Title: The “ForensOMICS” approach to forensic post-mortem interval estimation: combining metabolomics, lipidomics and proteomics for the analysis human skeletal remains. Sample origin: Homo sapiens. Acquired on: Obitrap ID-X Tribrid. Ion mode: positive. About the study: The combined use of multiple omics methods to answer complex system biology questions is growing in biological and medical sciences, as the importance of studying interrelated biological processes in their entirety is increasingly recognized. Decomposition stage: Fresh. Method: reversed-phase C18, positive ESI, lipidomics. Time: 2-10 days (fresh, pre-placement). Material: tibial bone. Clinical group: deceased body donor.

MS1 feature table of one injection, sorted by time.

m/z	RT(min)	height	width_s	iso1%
505.3911	6.63	2.9e6	76	-
483.3776	6.63	1.8e6	42	-
984.8036	6.63	1.6e6	18	-
700.2357	6.63	1.4e6	6	-
408.3697	6.63	6.8e5	43	-
592.4206	6.64	1.8e6	42	-
537.6775	6.64	7.6e5	8	-
523.0021	6.64	7.3e5	13	-
779.6227	6.64	7.2e5	11	-
810.6827	6.66	2.1e6	10	-
999.7908	6.66	1.5e6	19	-
939.6898	6.66	1.4e6	24	-
528.4073	6.66	1.1e6	8	-
646.9716	6.66	7.4e5	23	-
506.3938	6.66	6.6e5	32	-
635.5257	6.67	1.4e6	7	45
509.7000	6.68	7.3e5	13	-
780.5524	6.69	9.8e5	6	42
508.3268	6.69	7.1e5	24	-
519.3779	6.70	1.1e6	22	-
597.7521	6.70	8.8e5	23	-
1022.8260	6.70	8.7e5	27	-
596.5108	6.70	6.9e5	39	-
1028.7799	6.70	6.9e5	26	-
854.6696	6.70	6.2e5	6	-
668.9849	6.71	8.3e5	5	-
483.8797	6.72	9.1e5	29	-
687.9351	6.73	6.3e5	12	-
904.6934	6.74	3.7e6	12	-
998.7862	6.74	2.9e6	19	-
983.7953	6.74	2.8e6	14	-
940.7790	6.74	2.7e6	17	-
935.7378	6.74	2.6e6	22	-
932.7192	6.74	2.5e6	28	66
958.7347	6.74	2.3e6	36	62
832.6683	6.74	1.2e6	22	44
937.6738	6.74	9.6e5	20	-
703.5402	6.74	9.0e5	20	-
1082.8054	6.74	8.9e5	7	-
567.0285	6.74	8.2e5	16	-
963.6901	6.74	7.9e5	27	-
1038.7785	6.74	7.9e5	16	-
1170.8573	6.74	7.4e5	25	-
929.7468	6.74	7.3e5	25	-
924.7072	6.74	7.2e5	31	-
1020.8112	6.74	7.2e5	18	64
881.1176	6.74	7.1e5	7	-
975.7150	6.74	6.9e5	28	-
769.6382	6.74	6.3e5	26	-
910.1256	6.74	6.3e5	36	-
784.5856	6.76	3.1e6	7	52
510.4891	6.77	3.7e6	6	35
492.4788	6.77	3.1e6	5	34
853.6960	6.77	3.0e6	32	-
717.5917	6.77	1.8e6	6	49
986.7647	6.77	1.7e6	36	75
941.7844	6.77	1.2e6	7	-
804.6369	6.77	1.2e6	20	49
945.7427	6.77	1.1e6	28	-
713.0109	6.77	9.3e5	45	-
621.3942	6.77	7.8e5	13	-
594.9478	6.77	7.2e5	43	-
766.6198	6.77	7.1e5	28	-
538.0122	6.77	6.9e5	5	-
627.4379	6.77	6.7e5	5	-
967.6655	6.77	6.2e5	10	-
510.0344	6.78	7.6e5	21	-
794.6515	6.80	1.8e6	25	-
822.6834	6.80	1.3e6	7	-
969.8143	6.80	7.7e5	9	-
971.7569	6.80	2.9e6	29	-
612.4279	6.80	1.0e6	13	-
727.5740	6.81	1.4e6	6	-
586.4397	6.83	1.4e6	6	28
631.4972	6.83	1.2e6	5	-
700.5710	6.83	1.2e6	5	-
944.7227	6.85	7.2e5	6	-
803.6013	6.86	1.8e6	14	49
878.7088	6.86	1.4e6	13	-
888.6934	6.86	1.3e6	13	-
795.6543	6.86	8.0e5	33	-
563.4041	6.87	1.9e6	33	-
583.0769	6.87	9.8e5	21	-
558.4865	6.87	8.1e5	6	-
687.9355	6.87	6.4e5	4	-
801.5861	6.88	6.5e5	3	-
518.4942	6.89	2.9e6	5	36
854.7028	6.89	1.1e6	9	-
924.6427	6.89	7.3e5	8	-
651.7915	6.89	6.7e5	5	-
539.7193	6.89	6.2e5	5	-
720.5550	6.90	1.8e6	5	51
698.5573	6.90	9.5e5	7	-
537.6776	6.90	7.6e5	7	-
879.7123	6.90	7.6e5	15	-
889.6951	6.90	7.0e5	30	-
680.8075	6.91	7.5e5	3	-
554.3945	6.91	7.4e5	6	-
624.9582	6.91	6.3e5	6	-
665.9222	6.91	6.3e5	9	-
820.6676	6.92	8.3e5	14	-
627.1033	6.92	6.7e5	36	-
739.5748	6.94	6.8e5	4	-
746.5650	6.96	2.3e6	31	-
782.6510	6.97	2.6e6	11	53
787.6063	6.97	9.9e5	10	-
766.5769	6.97	8.8e5	6	-
810.6816	6.97	3.1e6	11	52
505.8924	6.97	1.8e6	78	-
747.5700	6.98	1.0e6	11	-
597.7523	6.98	9.8e5	19	-
646.9715	6.98	8.0e5	13	-
552.6874	6.98	7.7e5	11	-
635.5255	6.98	7.0e5	7	47
999.2896	7.00	1.3e6	5	89
680.5835	7.02	1.3e6	9	56
998.2890	7.02	1.3e6	6	-
378.3592	7.02	7.1e5	39	-
725.5778	7.02	6.9e5	7	-
651.4568	7.03	9.5e5	23	-
945.6530	7.04	9.8e5	6	-
538.0121	7.04	7.9e5	9	-
816.6417	7.05	2.6e6	54	47
756.5356	7.05	2.0e6	11	-
834.6832	7.05	1.6e6	19	53
616.9608	7.05	1.0e6	31	-
665.7983	7.05	7.7e5	9	117
628.5005	7.05	7.7e5	7	-
924.6426	7.05	6.9e5	4	-
879.7132	7.05	6.6e5	6	-
836.6979	7.06	3.6e6	7	52
948.7195	7.06	3.1e6	39	-
942.7102	7.06	1.9e6	21	-
964.7147	7.06	1.8e6	16	-
684.5638	7.06	1.2e6	57	41
813.6221	7.06	1.1e6	10	57
584.4742	7.06	9.6e5	40	-
583.4111	7.06	9.3e5	44	-
735.0240	7.06	8.1e5	41	-
708.5127	7.06	8.0e5	30	-
672.5271	7.06	6.7e5	15	-
552.3529	7.06	6.4e5	10	-
519.7125	7.07	6.2e5	16	-
637.1159	7.09	8.9e5	7	-
526.3961	7.09	7.0e5	5	-
780.6360	7.10	2.1e6	19	52
703.5769	7.10	9.3e5	3	-
731.6072	7.10	8.0e5	9	-
806.6143	7.10	7.1e5	19	-
682.5980	7.10	7.0e5	9	-
1023.7888	7.10	6.7e5	14	-
752.6037	7.11	7.3e5	23	-
768.5936	7.13	2.3e6	8	46
783.6179	7.13	1.2e6	9	-
708.5787	7.13	1.1e6	6	-
718.5755	7.13	1.1e6	7	52
795.6156	7.13	1.0e6	9	-
929.7457	7.13	1.0e6	11	-
944.7210	7.13	9.2e5	15	-
1020.7706	7.13	8.3e5	12	-
797.4989	7.13	8.2e5	43	-
975.7139	7.13	7.8e5	8	-
856.6859	7.14	1.3e6	9	-
771.6179	7.14	1.2e6	11	-
750.5892	7.14	1.1e6	14	-
826.6397	7.14	9.4e5	9	-
756.5994	7.14	8.6e5	8	-
1005.7793	7.15	1.4e6	13	-
828.6529	7.15	8.2e5	7	60
1010.7486	7.15	7.5e5	20	79
968.7342	7.16	3.8e6	11	-
970.7515	7.16	3.7e6	9	-
882.7028	7.16	3.7e6	8	69
994.7545	7.16	3.6e6	9	62
742.5761	7.16	3.4e6	5	44
950.7280	7.16	3.3e6	11	-
976.7454	7.16	3.0e6	10	65
633.5077	7.16	3.0e6	5	50
806.6519	7.16	2.8e6	10	53
784.6301	7.16	2.7e6	8	60
985.7337	7.16	2.5e6	8	33
906.7025	7.16	2.2e6	11	-
928.7401	7.16	1.9e6	8	-
836.6610	7.16	1.9e6	9	-
369.3530	7.16	1.9e6	7	-
670.5265	7.16	1.7e6	6	45
724.5734	7.16	1.6e6	9	38
677.5339	7.16	1.5e6	4	-
880.6872	7.16	1.5e6	11	-
1022.7858	7.16	1.4e6	13	-
672.5787	7.16	1.3e6	6	-
1024.7983	7.16	1.2e6	8	-
968.1680	7.16	1.2e6	15	-
1009.8110	7.16	1.1e6	16	-
942.7450	7.16	1.1e6	6	-
675.4813	7.16	9.5e5	3	-
840.6544	7.16	9.5e5	9	-
831.6329	7.16	9.4e5	4	-
1082.8053	7.16	8.4e5	17	-
601.4721	7.16	8.3e5	16	-
